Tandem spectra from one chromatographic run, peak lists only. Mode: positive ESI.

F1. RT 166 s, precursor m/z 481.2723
342.1260 100
461.2069 98
300.0411 93
159.0463 90
460.1646 76
252.0598 53
401.2654 52
376.8835 38

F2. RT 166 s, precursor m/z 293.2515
160.1335 100
104.8555 20
274.2156 19
101.9517 19
110.0766 19
152.0109 16
114.9504 16
211.9458 16
140.1082 15
273.2165 15
178.9267 15
162.1332 15
161.1342 14
166.0847 14
251.9652 14
255.0069 14
109.0060 13
197.0026 13
291.2203 12
237.0027 12
278.2222 11
249.2526 10
142.0700 9
232.0655 8
160.9470 6
227.2702 6

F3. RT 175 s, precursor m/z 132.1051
111.1229 100
108.0461 96
130.1302 94
113.9603 85
116.0775 83
122.9207 70

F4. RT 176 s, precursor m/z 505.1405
445.8818 100
133.1073 84
401.9673 83
419.0546 83
258.9882 79
341.8646 78
181.0491 74
503.2155 72
334.8035 71
424.1174 67
459.9639 66
228.7394 64
269.8805 62
414.1518 57
440.9536 57
463.9247 57
371.2063 55
412.8124 55
353.8867 53
414.2814 53
303.9941 52
371.1372 52
465.8126 52
434.2794 47
202.2038 45
400.8030 41
413.2694 41
378.1748 17
418.7369 14
492.5450 14

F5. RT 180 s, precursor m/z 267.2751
97.1018 100
232.9788 98
248.9542 87
249.1457 77
130.9989 73
251.1192 71
96.9724 69
226.0148 62
237.0333 48
248.1635 48
254.3145 23
228.9744 21

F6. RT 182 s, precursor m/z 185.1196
185.1173 100
144.9569 50
163.1076 42
88.9370 41
116.9754 40
141.9603 39
113.9369 39
139.9690 39
145.9289 36
113.9645 32
143.9523 24
141.9845 16

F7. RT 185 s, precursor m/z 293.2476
160.1319 100
102.0581 25
129.1038 24
116.1010 23
140.1126 22
161.1311 21
273.2191 21
241.1565 21
235.0182 20
291.1113 19
133.0315 18
237.0208 18
141.1084 15
197.1924 15
97.0919 14
158.1140 9
279.1322 8

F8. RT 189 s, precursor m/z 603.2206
524.9676 100
181.0516 95
217.9382 88
391.0261 78
491.8559 78
544.0750 78
428.8434 73
532.5963 71
381.0089 68
490.0083 68
336.9003 64
301.0344 61
454.0712 59
546.1892 54
561.0748 54
423.8753 49
441.1497 49
429.9939 41
584.7814 39
550.2524 36
467.5706 34
511.1390 34
328.3565 32
449.7391 27
464.9751 19
509.8440 17
595.6354 17

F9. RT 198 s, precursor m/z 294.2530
160.1329 100
294.2491 59
107.0717 58
98.0984 48
162.1505 48
274.2278 44
179.9953 42
142.1242 39
242.1616 38
235.0820 37
191.0314 31
292.1882 25
265.0956 16

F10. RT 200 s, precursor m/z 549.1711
490.0039 100
527.9960 86
498.5075 77
545.0317 75
508.9809 71
509.4756 71
527.5104 71
526.9832 69
404.4285 68
325.9484 66
500.8296 66
392.9055 65
547.1570 65
95.0109 63
247.9908 63
538.5051 63
149.9176 62
379.4179 58
385.1728 57
292.8727 55
361.9396 54
436.9173 54
193.0255 51
414.9862 51
538.6713 51
229.9236 43
338.8757 43
512.9402 43
358.9661 40
487.9224 40
211.0858 38
326.8796 38
493.3311 34
103.1364 29
483.9391 20
527.0489 18

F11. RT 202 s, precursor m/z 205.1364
178.1232 100
138.9418 39
203.1526 39
159.9861 35
136.1179 31
177.0651 31
165.9561 27
116.9774 26
144.9951 20

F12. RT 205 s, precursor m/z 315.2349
313.3123 100
122.9911 89
232.0164 85
313.1631 77
255.1111 74
255.2446 70
230.9990 68
302.7250 23
192.2464 13

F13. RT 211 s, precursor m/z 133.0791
133.0758 100
115.0887 12
122.8829 11
113.9643 10
118.0560 9
113.9388 8
114.9991 3

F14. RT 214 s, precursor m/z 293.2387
160.1326 100
293.2352 30
274.2488 24
161.1354 20
291.2294 20
255.2730 17
219.0762 16
181.0218 16
187.0284 15
275.2153 15
221.1104 14
227.0504 14
140.1099 13
234.0089 13
234.0790 13
274.2258 13
117.1107 13
273.2181 12
251.1562 12

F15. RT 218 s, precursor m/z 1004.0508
943.9913 100
944.9950 39
894.0921 25
877.5197 21
370.9213 21
721.8713 21
504.8044 20
847.2363 20
775.3995 19
944.4951 19
734.9229 18
944.6908 17
924.7768 17
946.0369 17
739.6132 16
830.1080 16
675.0834 16
710.7236 16
479.5262 15
505.9273 15
941.5189 15
945.9819 15
760.3776 14
377.2956 14
741.8177 13
789.8356 13
823.2474 13
983.6379 13
826.2307 13
693.1451 12
701.8752 12
498.9373 12
359.0255 11
684.9749 11
902.9149 11
355.8424 11

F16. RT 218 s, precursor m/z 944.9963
702.9882 100
435.4988 91
770.5306 80
926.1813 80
670.8088 79
696.1033 77
744.7421 77
132.9875 75
874.9689 75
879.7377 71
549.1591 70
751.8245 70
814.0344 70
816.6598 70
857.2988 62
473.5744 59
525.1623 59
864.4517 59
944.9955 55
433.7314 48
716.9179 48
769.5641 46
886.7226 41
786.7960 39
735.0254 36
825.9047 36
744.1177 11

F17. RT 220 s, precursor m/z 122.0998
122.0991 100
102.0357 28
106.0626 19
107.8473 6

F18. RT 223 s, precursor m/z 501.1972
441.1433 100
442.1545 90
278.1880 36
445.0741 34
329.1171 29
368.9235 26
252.7925 25
378.9133 21
393.8638 21
442.2948 21
407.8929 21
497.2941 19
324.9927 19
443.1742 14
441.9517 12
447.1253 11

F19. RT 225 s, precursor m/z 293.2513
160.1342 100
161.1382 98
140.1127 62
274.2155 59
155.0704 58
219.1733 57
102.0900 52
268.1302 51
273.2183 50
239.1451 45
252.9823 44
142.1227 42
210.1150 42
273.0110 41
132.8820 38
264.0109 37
144.1334 36
133.9232 34
291.2327 29
246.1321 27
107.1251 21
273.1326 10

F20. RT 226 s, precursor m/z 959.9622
959.9747 100
958.0048 41
803.4006 35
384.1805 34
460.8250 34
828.5722 32
835.8864 32
135.0021 31
598.7660 30
783.7122 28
452.8835 27
828.7899 27
475.1783 25
729.8174 25
565.2294 24
778.7727 23
805.5851 23
852.7484 21
579.7858 20
957.3089 20
550.8441 20
862.3117 19
866.7647 19
918.1560 19
900.8173 17
799.5356 17
658.2300 16
667.8794 16
897.9227 15
344.1044 11
664.8535 11
733.1168 11
466.0431 10
911.7029 10
949.0144 10
917.9027 10

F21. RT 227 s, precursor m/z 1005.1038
943.9904 100
945.0009 64
945.9858 29
975.4042 23
510.9938 23
583.8372 21
801.9290 21
854.4346 21
929.8312 21
453.2520 20
876.6181 20
947.0168 20
1002.3701 19
911.8832 18
949.8054 18
769.0068 17
903.5730 17
644.8096 17
807.0826 17
696.8231 16
753.7686 16
945.0536 16
927.8539 15
610.0236 14
855.1444 14
882.7922 14
940.9818 14
648.9804 13
690.9779 13
946.9678 12
559.1095 12
909.9432 11
944.7277 10
939.4257 10
948.7508 9
1002.0424 9

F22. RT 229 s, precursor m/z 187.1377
145.1078 100
163.1212 50
164.9831 44
146.9400 42
167.1039 39
127.0922 37
170.0157 37
127.9776 34
135.9483 34
143.0985 28
141.1483 27
78.9655 15

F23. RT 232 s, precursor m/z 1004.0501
943.9946 100
854.7785 22
730.8291 21
184.0709 20
562.0690 20
596.7861 18
857.6377 18
693.1144 18
912.0042 18
822.5688 16
330.7838 15
944.9939 15
432.2328 14
692.8472 14
907.9339 14
689.9901 14
357.0113 13
668.9089 13
951.8926 13
659.0477 12
945.9951 12
611.1945 11
774.6857 10
776.8530 10
507.2088 9
914.9695 9
925.6312 9
927.4970 9
945.1077 9
670.8765 8
951.3032 8
198.0760 7
763.1797 7
226.9875 6
235.0269 5
949.7203 5

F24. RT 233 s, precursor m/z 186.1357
145.1082 100
163.1139 44
143.9950 42
141.9533 34
114.9607 25
127.0899 24
165.0011 24
142.9604 22
154.9640 21
186.1333 20
121.1025 19
145.0093 18
146.1065 18
128.9385 17
124.0305 15
97.9367 12
99.0625 8
154.8129 5

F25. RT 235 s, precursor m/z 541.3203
172.0431 100
111.0765 96
510.0004 90
136.1782 84
480.4946 81
217.9936 75
480.0716 75
498.4933 75
500.9841 74
350.1855 65
521.5252 63
297.1105 62
424.2516 62
520.5259 62
461.1544 59
511.6151 59
539.3311 59
328.9079 57
416.8119 56
489.4834 53
258.8787 50
506.8459 50
516.9768 47
168.9716 44
511.5746 44
538.3472 44
508.9224 41
509.7173 40
413.2522 38
447.0834 38
510.2072 38
526.6415 38
361.9504 37
493.6044 37
511.1876 32
343.2008 29

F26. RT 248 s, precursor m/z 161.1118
161.1115 100
119.9839 36
111.1039 34
97.9742 29
121.9714 29
130.9599 25
139.9829 21
146.0874 21
141.9558 20
137.0354 4

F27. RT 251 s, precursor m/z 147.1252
129.1171 100
147.1271 58
120.1128 37
105.9553 35
111.1030 35
128.1240 35
103.9509 34
144.9801 33
133.9671 32
103.0756 29
131.0054 25
133.0749 25
130.1140 24
130.0073 22
104.0092 20
143.0509 11
134.0861 10
138.1219 8
142.8796 6
122.0812 5

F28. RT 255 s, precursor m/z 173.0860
154.9838 100
171.0613 94
150.0148 87
132.0072 85
112.9574 83
156.9646 83
130.0064 81
144.1025 73
146.8556 73
112.8918 65

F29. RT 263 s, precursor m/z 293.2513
160.1344 100
207.8968 44
135.9134 42
207.7877 37
274.2257 37
273.2175 35
150.1707 33
228.0950 32
233.0751 32
163.1122 30
107.0324 15

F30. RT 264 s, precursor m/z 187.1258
187.1218 100
145.1051 34
143.8302 30
125.9818 28
145.9573 25
164.1098 25
170.0571 25
145.0044 24
135.9436 23
174.9895 21
150.9155 20
127.1011 19
147.9306 19
147.9524 18
156.0707 18
113.9684 17
145.9261 12
104.0720 4

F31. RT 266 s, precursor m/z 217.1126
158.9579 100
200.9655 95
158.0759 16

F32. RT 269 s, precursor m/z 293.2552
160.1313 100
161.1416 46
155.1223 36
184.1975 35
232.0673 35
142.1239 33
275.2281 30
234.8984 29
214.9656 28
202.9054 25
273.2062 24
274.7034 23
220.1257 17
97.0641 15
290.6994 12

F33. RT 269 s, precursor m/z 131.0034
116.9297 100
108.9618 98
131.0028 94
89.1244 85
104.0496 62
124.0436 49
112.9276 23

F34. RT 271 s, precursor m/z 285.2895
236.9927 100
265.2120 79
246.8603 77
228.0231 68
227.0475 66
283.1290 59
245.9918 57
216.8931 50
229.2207 32

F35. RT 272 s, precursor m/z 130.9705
125.9394 100
112.1192 71
112.0286 68
117.0031 63
114.0993 59
113.9642 52
104.0619 40
126.0131 32

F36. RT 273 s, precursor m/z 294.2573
160.1305 100
100.0791 61
141.9010 56
144.0020 56
211.9390 46
102.0999 44
155.9016 43
274.2156 43
113.9875 42
214.9132 41
163.2112 22
290.2010 17

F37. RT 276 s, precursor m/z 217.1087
146.9809 100
189.0202 80
102.0939 74
194.0687 69
178.8088 67
128.9881 66
174.9920 66
143.8110 64
215.0942 64
180.9815 51
144.9924 23

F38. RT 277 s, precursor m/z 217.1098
217.1059 100
215.0592 13
215.0855 13
115.9442 11
156.0011 11
120.8376 9
175.9966 9
215.2490 9
202.0023 9
195.0209 8
187.1208 8
116.8503 8
173.0102 8
131.0030 7
158.1586 6
150.1025 4
104.1289 3

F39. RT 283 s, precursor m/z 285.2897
240.2338 100
247.2413 44
174.9734 40
133.9760 34
245.9819 34
223.1773 32
241.2358 30
257.2444 26
177.2181 24
194.0019 20
103.8568 12

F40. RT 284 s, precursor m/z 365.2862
311.9483 100
321.9998 96
183.1752 94
331.0763 79
263.2220 77
251.0863 75
240.2335 71
363.1812 67
206.0784 56
306.2384 50
259.9262 44
290.0550 44
345.2419 44
262.2124 21

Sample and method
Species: Homo sapiens
Mass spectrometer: maXis
Extract: ethanol-water (1:1)
Clinical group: healthy
Material: skin swab
Method: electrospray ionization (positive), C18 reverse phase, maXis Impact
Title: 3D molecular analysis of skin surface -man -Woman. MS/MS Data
